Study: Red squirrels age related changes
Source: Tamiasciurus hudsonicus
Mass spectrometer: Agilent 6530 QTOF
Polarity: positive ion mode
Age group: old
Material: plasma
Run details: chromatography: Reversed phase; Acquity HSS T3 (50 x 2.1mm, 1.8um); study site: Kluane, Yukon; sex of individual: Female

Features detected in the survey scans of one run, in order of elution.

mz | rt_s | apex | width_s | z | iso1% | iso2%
761.543 | 1432 | 2.6e3 | 6 | - | - | -
741.551 | 1432 | 1.3e4 | 3 | 1 | 65 | -
769.509 | 1432 | 7.7e3 | 3 | 1 | 57 | 65
785.504 | 1432 | 6.5e3 | 2 | - | - | -
788.529 | 1432 | 5.1e3 | 2 | - | - | -
714.541 | 1432 | 4.8e3 | 3 | - | - | -
167.012 | 1432 | 4.6e3 | 4 | - | - | -
781.515 | 1432 | 4.2e3 | 2 | - | - | -
762.557 | 1432 | 4.1e3 | 4 | - | - | -
791.501 | 1432 | 3.4e3 | 2 | - | - | -
408.750 | 1432 | 2.8e3 | 4 | - | - | -
459.388 | 1433 | 4.7e3 | 4 | - | - | -
749.554 | 1433 | 2.6e3 | 3 | - | - | -
916.736 | 1433 | 4.1e3 | 2 | - | - | -
766.537 | 1434 | 9.7e3 | 4 | 1 | 53 | 21
727.572 | 1434 | 8.5e3 | 3 | 1 | 47 | -
627.341 | 1434 | 4.4e3 | 9 | - | - | -
421.757 | 1434 | 2.8e3 | 3 | 2 | 72 | -
676.527 | 1434 | 2.6e3 | 5 | - | - | -
585.358 | 1434 | 1.3e4 | 4 | 1 | 36 | 22
649.328 | 1434 | 1.2e4 | 4 | 1 | 38 | 47
578.448 | 1434 | 1.0e4 | 3 | 1 | 41 | -
322.679 | 1434 | 8.0e3 | 4 | 2 | 45 | -
631.352 | 1434 | 7.4e3 | 4 | - | - | -
313.691 | 1434 | 6.7e3 | 8 | 2 | 41 | -
74.097 | 1434 | 5.4e3 | 4 | - | - | -
910.643 | 1434 | 5.1e3 | 3 | 2 | 81 | -
189.638 | 1434 | 4.7e3 | 2 | - | - | -
323.677 | 1434 | 4.6e3 | 3 | 2 | 41 | -
442.322 | 1434 | 3.9e3 | 3 | 2 | 58 | -
647.327 | 1434 | 3.6e3 | 5 | - | - | -
516.363 | 1434 | 3.4e3 | 2 | - | - | -
343.193 | 1434 | 2.8e3 | 3 | - | - | -
263.681 | 1434 | 2.8e3 | 3 | - | - | -
566.874 | 1435 | 1.0e4 | 4 | - | - | -
575.362 | 1435 | 7.6e3 | 4 | 2 | 70 | -
847.556 | 1435 | 5.4e3 | 4 | 2 | 100 | -
434.143 | 1435 | 5.2e3 | 4 | - | - | -
968.641 | 1435 | 4.6e3 | 2 | 2 | 73 | -
573.385 | 1435 | 4.1e3 | 4 | - | - | -
576.860 | 1435 | 3.9e3 | 4 | - | - | -
642.324 | 1435 | 2.6e3 | 4 | - | - | -
688.329 | 1435 | 5.7e3 | 3 | 1 | 52 | -
803.540 | 1435 | 4.3e3 | 7 | - | - | -
861.068 | 1435 | 3.6e3 | 2 | - | - | -
960.136 | 1435 | 3.5e3 | 4 | 2 | 124 | -
862.068 | 1435 | 3.5e3 | 2 | 2 | 62 | -
903.148 | 1435 | 2.8e3 | 2 | 1 | 66 | -
948.144 | 1436 | 3.8e3 | 2 | 2 | 117 | -
853.073 | 1436 | 2.9e3 | 2 | 2 | 115 | -
940.150 | 1436 | 5.8e3 | 5 | 2 | 122 | -
590.473 | 1436 | 3.9e3 | 7 | - | - | -
419.352 | 1436 | 3.1e3 | 4 | 1 | 35 | -
672.336 | 1437 | 1.1e4 | 4 | 1 | 48 | 29
827.065 | 1437 | 4.8e3 | 4 | - | - | -
915.143 | 1437 | 4.7e3 | 3 | 2 | 131 | -
837.076 | 1437 | 2.7e3 | 3 | 2 | 99 | -
664.527 | 1437 | 2.7e3 | 2 | - | - | -
916.524 | 1437 | 5.2e3 | 3 | - | - | -
952.152 | 1437 | 4.6e3 | 4 | 2 | 114 | -
562.450 | 1437 | 4.6e3 | 6 | - | - | -
386.123 | 1437 | 3.6e3 | 6 | 1 | 31 | -
558.378 | 1438 | 1.7e4 | 5 | 2 | 60 | -
559.373 | 1438 | 1.4e4 | 4 | 2 | 49 | -
567.867 | 1438 | 5.2e3 | 6 | 2 | 95 | -
916.638 | 1438 | 2.8e3 | 4 | - | - | -
314.683 | 1438 | 9.9e3 | 5 | 2 | 49 | -
752.523 | 1438 | 7.3e3 | 6 | 1 | 49 | -
315.680 | 1438 | 5.0e3 | 5 | 1 | 28 | -
983.734 | 1438 | 4.5e3 | 3 | 1 | 68 | -
807.568 | 1438 | 3.1e3 | 5 | - | - | -
633.334 | 1439 | 1.4e4 | 5 | 1 | 40 | 51
615.361 | 1439 | 1.2e4 | 4 | 1 | 35 | 12
742.540 | 1439 | 7.1e3 | 4 | 1 | 45 | 18
626.331 | 1439 | 5.6e3 | 6 | - | - | -
631.343 | 1439 | 5.5e3 | 4 | 1 | 42 | -
305.695 | 1439 | 4.9e3 | 5 | 2 | 36 | -
700.569 | 1439 | 3.9e3 | 4 | - | - | -
621.373 | 1439 | 3.6e3 | 4 | - | - | -
751.562 | 1439 | 2.6e3 | 4 | - | - | -
715.575 | 1439 | 1.2e4 | 4 | 1 | 45 | 14
768.555 | 1439 | 1.1e4 | 4 | 1 | 43 | 18
726.541 | 1439 | 8.0e3 | 4 | 1 | 61 | -
627.332 | 1439 | 4.2e3 | 7 | 1 | 47 | -
637.356 | 1439 | 3.1e3 | 4 | - | - | -
611.352 | 1439 | 2.9e3 | 4 | 1 | 51 | 57
726.546 | 1440 | 8.2e3 | 5 | 1 | 60 | 22
649.336 | 1440 | 4.4e3 | 4 | - | - | -
664.522 | 1440 | 3.0e3 | 3 | 1 | 50 | -
127.957 | 1440 | 8.9e3 | 6 | - | - | -
174.958 | 1440 | 6.3e3 | 5 | - | - | -
142.990 | 1440 | 5.6e3 | 7 | - | - | -
159.982 | 1440 | 5.0e3 | 6 | - | - | -
116.986 | 1440 | 4.8e3 | 6 | - | - | -
674.952 | 1440 | 4.3e3 | 3 | 1 | 46 | -
683.945 | 1440 | 3.2e3 | 4 | 2 | 69 | -
421.754 | 1440 | 2.9e3 | 4 | 2 | 45 | -
122.977 | 1440 | 2.7e3 | 7 | - | - | -
608.997 | 1440 | 2.6e3 | 7 | - | - | -
140.995 | 1441 | 1.5e4 | 6 | - | - | -
